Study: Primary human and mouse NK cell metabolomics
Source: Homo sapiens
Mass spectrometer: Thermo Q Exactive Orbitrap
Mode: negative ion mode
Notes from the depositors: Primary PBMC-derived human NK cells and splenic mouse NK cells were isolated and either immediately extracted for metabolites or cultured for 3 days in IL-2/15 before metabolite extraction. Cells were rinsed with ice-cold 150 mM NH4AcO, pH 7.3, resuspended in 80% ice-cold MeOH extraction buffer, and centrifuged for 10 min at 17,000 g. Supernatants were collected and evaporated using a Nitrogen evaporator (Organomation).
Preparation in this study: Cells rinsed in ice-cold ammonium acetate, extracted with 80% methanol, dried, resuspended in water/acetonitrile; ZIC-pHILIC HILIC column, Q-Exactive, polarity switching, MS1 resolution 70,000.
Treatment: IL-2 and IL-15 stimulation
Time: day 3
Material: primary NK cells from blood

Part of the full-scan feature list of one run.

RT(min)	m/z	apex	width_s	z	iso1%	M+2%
10.19	298.912	1.6e4	24	-	-	-
10.19	320.894	1.6e4	21	-	-	-
10.19	232.991	1.6e4	14	-	-	-
10.19	398.965	1.5e4	14	-	-	-
10.19	276.930	1.4e4	21	-	-	-
10.19	191.035	1.1e4	14	-	-	-
10.19	238.887	8.6e3	18	-	-	-
10.19	154.049	7.9e3	27	-	-	-
10.25	236.022	1.4e5	14	-	-	-
10.25	282.992	3.7e4	14	-	-	-
10.25	235.025	2.8e4	20	-	-	-
10.25	991.284	1.7e4	24	-	-	-
10.25	825.902	1.7e4	17	3	106	-
10.25	199.952	1.4e4	31	-	-	-
10.25	132.983	1.1e4	24	-	-	-
10.25	260.927	1.1e4	18	-	-	-
10.31	332.967	1.9e5	14	-	-	-
10.31	371.536	1.8e5	17	2	24	-
10.31	138.986	1.4e5	20	-	-	-
10.31	276.972	1.2e5	14	-	-	-
10.31	166.050	2.9e4	21	-	-	-
10.31	991.685	2.2e4	40	-	-	-
10.31	334.087	1.1e4	14	-	-	-
10.31	169.085	1.1e4	44	-	-	-
10.36	588.071	1.4e5	14	-	-	-
10.36	374.938	1.0e5	17	-	-	-
10.36	236.979	6.5e4	14	-	-	-
10.36	358.963	4.9e4	14	-	-	-
10.36	286.002	3.0e4	20	-	-	-
10.36	276.959	2.8e4	14	-	-	-
10.36	114.934	1.4e4	20	-	-	-
10.36	110.938	1.2e4	44	-	-	-
10.36	114.950	1.1e4	44	-	-	-
10.42	136.938	1.5e5	16	-	-	-
10.42	194.935	8.1e4	10	-	-	-
10.42	633.124	5.3e4	16	-	-	-
10.42	120.936	3.2e4	13	-	-	-
10.42	134.893	2.6e4	27	-	-	-
10.42	96.983	1.7e4	74	-	-	-
10.42	144.109	1.3e4	94	-	-	-
10.42	97.039	1.1e4	41	-	-	-
10.42	199.096	9.4e3	37	-	-	-
10.47	218.943	1.5e5	16	-	-	-
10.47	308.046	1.5e5	16	-	-	-
10.47	152.916	7.9e4	16	-	-	-
10.47	232.882	7.1e4	13	-	-	-
10.47	667.061	5.8e4	13	-	-	-
10.47	176.931	5.4e4	16	-	-	-
10.47	242.904	4.9e4	13	-	-	-
10.47	134.914	4.0e4	16	-	-	-
10.47	192.909	2.7e4	16	-	-	-
10.47	272.087	2.4e4	24	-	-	-
10.47	280.900	2.2e4	41	-	-	-
10.47	241.216	1.5e4	46	-	-	-
10.47	143.914	1.0e4	27	-	-	-
10.47	99.018	9.4e3	26	-	-	-
10.47	117.054	8.3e3	37	-	-	-
10.53	158.933	1.4e5	20	-	-	-
10.53	216.917	6.7e4	20	-	-	-
10.53	224.905	4.9e4	20	-	-	-
10.53	164.982	3.7e4	53	-	-	-
10.53	300.891	2.9e4	13	-	-	-
10.53	238.899	2.6e4	24	-	-	-
10.53	302.880	1.7e4	24	-	-	-
10.53	260.882	1.7e4	34	-	-	-
10.53	125.899	1.5e4	101	-	-	-
10.58	332.936	3.2e4	26	-	-	-
10.58	242.960	1.6e4	50	-	-	-
10.64	275.016	8.3e4	16	-	-	-
10.64	310.965	7.1e4	19	-	-	-
10.64	625.182	4.9e4	13	-	-	-
10.64	268.945	3.1e4	19	-	-	-
10.64	206.944	2.6e4	22	-	-	-
10.64	163.111	1.8e4	394	-	-	-
10.64	310.955	1.6e4	19	-	-	-
10.64	108.020	1.2e4	88	-	-	-
10.64	329.189	9.1e3	39	-	-	-
10.69	130.997	2.1e5	16	-	-	-
10.69	141.003	1.9e5	16	1	11	18
10.69	251.960	1.7e5	16	-	-	-
10.69	426.982	1.6e5	12	1	42	24
10.69	127.988	1.5e5	16	-	-	-
10.69	154.997	1.5e5	16	-	-	-
10.69	125.008	1.5e5	16	-	-	-
10.69	402.993	1.4e5	16	-	-	-
10.69	246.976	1.2e5	16	-	-	-
10.69	597.039	1.1e5	9	-	-	-
10.69	228.965	9.3e4	12	-	-	-
10.69	427.008	8.8e4	16	-	-	-
10.69	392.901	8.8e4	16	-	-	-
10.69	450.945	8.6e4	12	-	-	-
10.69	463.982	8.4e4	16	1	27	-
10.69	151.982	8.3e4	12	-	-	-
10.69	502.992	8.3e4	12	-	-	-
10.69	420.990	7.4e4	9	-	-	-
10.69	696.953	7.3e4	9	-	-	-
10.69	301.003	7.2e4	9	-	-	-
10.69	187.008	7.1e4	12	-	-	-
10.69	448.964	6.5e4	16	-	-	-
10.69	107.925	5.9e4	16	-	-	-
10.69	438.963	5.6e4	9	-	-	-
10.69	338.998	5.6e4	16	-	-	-
10.69	252.968	5.6e4	23	-	-	-
10.69	448.978	5.3e4	19	-	-	-
10.69	362.049	5.0e4	16	-	-	-
10.69	246.938	4.6e4	12	-	-	-
10.69	476.942	4.5e4	9	-	-	-
10.69	442.960	4.4e4	13	-	-	-
10.69	167.990	4.3e4	9	-	-	-
10.69	175.951	4.3e4	16	-	-	-
10.69	184.953	4.2e4	16	-	-	-
10.69	141.974	4.2e4	16	-	-	-
10.69	232.987	3.9e4	19	-	-	-
10.69	416.975	3.9e4	19	-	-	-
10.69	442.973	3.8e4	16	-	-	-
10.69	135.987	3.4e4	16	-	-	-
10.69	143.018	3.4e4	12	-	-	-
10.69	261.980	3.4e4	26	-	-	-
10.69	250.985	3.4e4	16	-	-	-
10.69	439.962	3.2e4	12	-	-	-
10.69	106.927	3.2e4	16	-	-	-
10.69	160.937	3.1e4	12	-	-	-
10.69	212.004	3.1e4	13	-	-	-
10.69	90.932	2.9e4	16	-	-	-
10.69	233.153	2.9e4	474	-	-	-
10.69	338.002	2.6e4	13	-	-	-
10.69	266.975	2.2e4	23	-	-	-
10.69	249.148	2.0e4	299	-	-	-
10.69	270.978	1.9e4	26	-	-	-
10.69	292.960	1.8e4	47	-	-	-
10.69	253.968	1.7e4	23	-	-	-
10.69	120.975	1.5e4	23	-	-	-
10.69	166.060	1.5e4	61	-	-	-
10.69	286.930	1.3e4	23	-	-	-
10.69	123.055	1.2e4	139	-	-	-
10.74	213.000	2.1e5	23	-	-	-
10.74	191.006	1.8e5	16	-	-	-
10.74	191.032	7.8e4	19	-	-	-
10.74	191.001	5.8e4	16	-	-	-
10.74	206.953	4.3e4	19	-	-	-
10.74	290.966	3.8e4	13	-	-	-
10.74	103.038	3.0e4	19	-	-	-
10.74	526.908	3.0e4	23	-	-	-
10.74	168.080	2.6e4	436	-	-	-
10.74	470.945	2.6e4	13	-	-	-
10.74	150.999	2.5e4	23	-	-	-
10.74	286.956	2.3e4	26	-	-	-
10.74	148.951	2.1e4	29	-	-	-
10.74	228.974	1.9e4	23	-	-	-
10.74	141.090	1.8e4	329	-	-	-
10.74	470.960	1.8e4	26	-	-	-
10.74	107.049	1.7e4	197	-	-	-
10.74	102.018	1.5e4	172	-	-	-
10.74	105.934	1.2e4	40	-	-	-
10.74	94.028	1.1e4	26	-	-	-
10.79	363.033	2.1e5	13	-	-	-
10.79	234.982	1.4e5	44	-	-	-
10.79	106.039	1.3e5	13	-	-	-
10.79	332.946	5.8e4	36	-	-	-
10.79	109.039	5.3e4	33	-	-	-
10.79	463.997	4.8e4	23	-	-	-
10.79	268.958	4.5e4	26	-	-	-
10.79	318.952	4.1e4	23	-	-	-
10.79	131.081	3.9e4	26	-	-	-
10.79	444.949	3.6e4	27	-	-	-
10.79	424.074	3.5e4	26	-	-	-
10.79	310.977	3.0e4	36	-	-	-
10.79	107.035	2.8e4	26	-	-	-
10.79	274.962	2.6e4	44	-	-	-
10.79	230.985	2.3e4	50	-	-	-
10.79	292.973	1.6e4	54	-	-	-
10.79	250.956	1.5e4	47	-	-	-
10.79	167.052	1.2e4	94	-	-	-
10.85	604.067	1.3e5	13	-	-	-
10.85	154.964	3.9e4	13	-	-	-
10.85	332.958	3.4e4	23	-	-	-
10.85	197.956	3.4e4	91	-	-	-
10.85	354.928	2.4e4	44	-	-	-
10.85	424.087	2.1e4	47	-	-	-
10.85	394.950	2.1e4	44	-	-	-
10.85	446.056	1.6e4	33	-	-	-
10.85	190.993	1.6e4	23	-	-	-
10.85	148.981	1.4e4	36	-	-	-
10.85	97.028	1.3e4	259	-	-	-
10.85	160.968	1.1e4	69	-	-	-
10.85	80.010	1.1e4	125	-	-	-
10.85	127.013	9.9e3	249	-	-	-
10.90	198.953	1.2e5	98	-	-	-
10.90	258.920	7.7e4	82	-	-	-
10.90	260.909	2.1e4	52	-	-	-
10.90	175.023	2.1e4	13	-	-	-
10.90	158.933	1.8e4	59	-	-	-
10.90	104.034	1.2e4	79	-	-	-
10.90	269.211	1.2e4	256	-	-	-
10.90	549.936	1.1e4	49	-	-	-
10.90	506.988	1.1e4	24	-	-	-
10.90	169.122	7.3e3	31	-	-	-
10.96	216.927	1.2e4	72	-	-	-
10.96	346.054	1.1e4	42	-	-	-
10.96	220.898	1.0e4	38	-	-	-
10.96	141.018	7.1e3	35	-	-	-
11.02	360.969	4.3e4	55	-	-	-
11.02	219.938	1.9e4	59	-	-	-
11.02	407.002	1.4e4	41	-	-	-
11.02	145.948	1.2e4	45	-	-	-
11.02	256.943	8.3e3	28	-	-	-
11.07	481.974	1.3e5	17	-	-	-
11.07	503.943	7.9e4	17	1	20	-
11.07	251.468	6.4e4	17	-	-	-
11.07	298.912	2.9e4	55	-	-	-
11.07	110.034	1.4e4	45	-	-	-
11.07	300.901	1.3e4	45	-	-	-
11.07	322.883	9.5e3	35	-	-	-
11.07	100.971	7.9e3	35	-	-	-
11.14	525.924	1.8e4	24	-	-	-
11.14	167.943	8.0e3	42	-	-	-
11.14	221.117	7.6e3	28	-	-	-
11.14	123.043	7.5e3	42	-	-	-
11.14	135.049	7.3e3	25	-	-	-
11.19	154.997	1.7e5	14	-	-	-
11.19	117.018	1.6e5	18	-	-	-
11.19	274.975	2.6e4	21	-	-	-
11.19	259.919	1.4e4	72	-	-	-
11.19	340.946	1.2e4	35	-	-	-
11.19	83.012	9.5e3	59	-	-	-
11.19	149.059	7.7e3	32	-	-	-
11.19	131.070	7.2e3	38	-	-	-
11.19	281.149	7.1e3	21	-	-	-
11.19	224.043	6.8e3	28	-	-	-
11.25	198.922	1.1e4	38	-	-	-
11.25	297.916	9.6e3	35	-	-	-
11.25	166.956	9.1e3	32	-	-	-
11.25	290.028	8.3e3	38	-	-	-
11.31	422.085	1.1e5	14	-	-	-
11.31	220.935	6.7e4	64	-	-	-
11.31	148.960	2.3e4	55	-	-	-
11.31	286.012	2.0e4	75	-	-	-
11.31	138.940	1.2e4	69	-	-	-
11.31	198.935	1.2e4	45	-	-	-
11.31	278.926	9.7e3	38	-	-	-
11.31	141.965	7.0e3	25	-	-	-
11.31	153.065	6.7e3	25	-	-	-
11.37	280.902	3.6e4	55	-	-	-
11.37	224.914	3.5e4	49	-	-	-
11.37	320.894	3.0e4	49	-	-	-
11.37	184.936	2.3e4	72	-	-	-
11.37	158.942	2.2e4	52	-	-	-
11.37	260.928	1.9e4	49	-	-	-
11.37	262.907	1.8e4	38	-	-	-
11.37	312.900	1.7e4	38	-	-	-
11.37	192.918	1.6e4	45	-	-	-
11.37	268.070	1.5e4	45	-	-	-
11.37	336.897	1.5e4	106	-	-	-
11.37	276.930	1.4e4	75	-	-	-
11.37	196.927	1.2e4	45	-	-	-
11.37	216.933	1.2e4	42	-	-	-
11.37	156.893	1.0e4	28	-	-	-
11.37	319.897	9.8e3	35	-	-	-
11.37	360.867	9.5e3	38	-	-	-
11.37	305.993	8.0e3	32	-	-	-
11.37	336.867	7.2e3	25	-	-	-
11.43	386.031	4.3e4	14	-	-	-
11.43	240.869	4.0e4	28	-	-	-
11.43	238.868	2.8e4	28	-	-	-
11.43	237.870	2.5e4	31	-	-	-
11.43	294.902	2.3e4	42	-	-	-
11.43	257.923	2.1e4	79	-	-	-
11.43	236.869	1.6e4	21	-	-	-
11.43	239.870	1.4e4	45	-	-	-
11.43	307.994	1.4e4	45	-	-	-
11.43	185.941	1.2e4	45	-	-	-
11.43	159.892	1.1e4	28	-	-	-
11.43	194.951	1.1e4	35	-	-	-
11.43	160.891	9.9e3	31	-	-	-
11.43	264.907	9.8e3	35	-	-	-
11.43	224.905	9.3e3	38	-	-	-
11.43	120.995	9.2e3	45	-	-	-
11.43	334.895	8.2e3	18	-	-	-
11.43	134.971	8.1e3	21	-	-	-
11.48	122.966	9.8e4	79	-	-	-
11.48	188.938	8.3e4	72	-	-	-
11.48	228.930	6.8e4	45	-	-	-
11.48	180.956	6.5e4	49	1	12	17
11.48	222.913	4.9e4	49	-	-	-
11.48	246.928	4.5e4	42	-	-	-
11.48	176.940	3.6e4	49	-	-	-
11.48	234.871	2.5e4	28	-	-	-
11.48	189.957	2.3e4	49	-	-	-
11.48	132.983	2.1e4	59	-	-	-
11.48	215.046	2.1e4	75	-	-	-
11.48	178.902	2.0e4	62	-	-	-
11.48	134.959	1.7e4	32	-	-	-
11.48	162.892	1.6e4	35	-	-	-
11.48	242.871	1.6e4	28	-	-	-
11.48	172.975	1.5e4	42	-	-	-
11.48	272.017	1.4e4	62	-	-	-
11.48	244.904	1.4e4	42	-	-	-
11.48	194.938	1.4e4	65	-	-	-
11.48	314.885	1.3e4	32	-	-	-
11.48	206.936	1.2e4	38	-	-	-
11.48	360.886	1.2e4	42	-	-	-
11.48	238.947	1.2e4	18	-	-	-
11.48	138.909	1.0e4	48	-	-	-
11.48	231.914	9.1e3	21	-	-	-
11.48	214.932	9.0e3	21	-	-	-
11.48	186.932	8.7e3	25	-	-	-
11.48	279.905	8.7e3	42	-	-	-
11.48	258.890	8.3e3	28	-	-	-
11.48	232.936	7.4e3	28	-	-	-
11.48	310.876	7.3e3	18	-	-	-
11.48	271.906	7.0e3	14	-	-	-
11.48	338.893	7.0e3	24	-	-	-
11.54	272.882	1.8e5	48	-	-	-
11.54	273.882	3.5e4	48	-	-	-
11.54	312.010	2.3e4	45	-	-	-
11.54	350.859	1.7e4	41	-	-	-
11.54	377.981	1.4e4	32	-	-	-
11.54	274.879	1.4e4	48	-	-	-
11.54	136.960	1.2e4	45	-	-	-
11.54	75.993	9.2e3	61	-	-	-
11.54	216.852	8.6e3	18	-	-	-
11.54	314.964	6.5e3	14	-	-	-
11.54	166.064	6.0e3	25	-	-	-
11.60	402.993	2.9e4	14	-	-	-
11.60	316.888	1.4e4	52	-	-	-
11.60	116.923	8.5e3	34	-	-	-
11.60	194.895	8.3e3	27	-	-	-
11.66	134.893	1.1e5	37	-	-	-
11.66	136.890	3.8e4	37	-	-	-
11.66	135.893	1.4e4	34	-	-	-
11.66	166.060	1.1e4	45	-	-	-
11.66	124.006	9.4e3	58	-	-	-
11.71	690.055	1.3e5	17	1	28	-
11.71	271.471	1.0e5	20	2	20	-
11.71	712.037	6.9e4	17	1	41	-
11.71	219.065	6.6e4	20	-	-	-
11.71	145.091	5.8e4	17	-	-	-
11.71	463.983	5.4e4	17	-	-	-
11.71	287.037	5.0e4	20	-	-	-
11.71	381.074	4.6e4	20	1	16	-
11.71	181.058	3.6e4	24	-	-	-
11.71	236.986	3.3e4	45	-	-	-
11.71	565.928	3.3e4	27	1	35	-
11.71	141.065	2.9e4	27	-	-	-
11.71	265.044	2.3e4	23	-	-	-
11.71	269.071	2.2e4	20	-	-	-
11.71	174.945	2.0e4	130	-	-	-
11.71	205.085	1.9e4	20	-	-	-
11.71	641.925	1.5e4	17	-	-	-
11.71	236.104	1.5e4	397	-	-	-
11.71	255.082	1.4e4	13	-	-	-
11.71	362.049	1.4e4	23	-	-	-
11.71	204.087	1.2e4	13	-	-	-
11.71	263.079	1.2e4	20	-	-	-
11.71	281.021	1.1e4	20	-	-	-
11.71	240.142	1.0e4	198	-	-	-
11.71	139.050	1.0e4	222	-	-	-
11.71	229.079	1.0e4	23	-	-	-
11.71	386.180	9.9e3	13	-	-	-
11.71	461.157	9.8e3	68	-	-	-
11.71	185.117	9.2e3	58	-	-	-
11.71	372.998	8.8e3	20	-	-	-
11.71	99.018	7.5e3	38	-	-	-
11.77	170.995	1.9e5	112	-	-	-
11.77	185.089	1.9e5	20	-	-	-
11.77	265.056	1.8e5	20	-	-	-
11.77	319.062	1.3e5	17	-	-	-
11.77	203.087	1.3e5	20	-	-	-
11.77	115.919	1.2e5	20	-	-	-
11.77	291.054	9.0e4	20	-	-	-
11.77	331.182	8.5e4	17	-	-	-
11.77	139.005	8.0e4	245	-	-	-
11.77	203.055	7.2e4	20	-	-	-
11.77	251.061	6.5e4	20	-	-	-
11.77	243.080	6.2e4	23	-	-	-
11.77	353.176	6.1e4	13	-	-	-
11.77	212.087	5.9e4	20	-	-	-
11.77	146.094	5.5e4	17	-	-	-
11.77	356.184	4.9e4	20	-	-	-
11.77	230.074	4.3e4	23	-	-	-
11.77	359.093	4.2e4	17	-	-	-
11.77	371.174	4.2e4	13	-	-	-
11.77	419.148	4.1e4	13	-	-	-
11.77	334.140	4.0e4	20	-	-	-
11.77	340.182	3.9e4	13	-	-	-
11.77	143.081	3.8e4	20	-	-	-
11.77	223.086	3.4e4	20	-	-	-
11.77	433.142	3.3e4	13	-	-	-
11.77	252.080	3.1e4	20	-	-	-
11.77	374.132	2.9e4	20	-	-	-
11.77	185.077	2.6e4	20	-	-	-
11.77	347.159	2.5e4	13	-	-	-
11.77	413.130	2.5e4	13	-	-	-
11.77	459.140	2.5e4	13	-	-	-
11.77	300.054	2.4e4	17	-	-	-
11.77	734.019	2.2e4	17	-	-	-
11.77	205.052	2.0e4	20	-	-	-
11.77	327.030	2.0e4	23	-	-	-
11.77	163.047	2.0e4	13	-	-	-
11.77	453.123	2.0e4	13	-	-	-
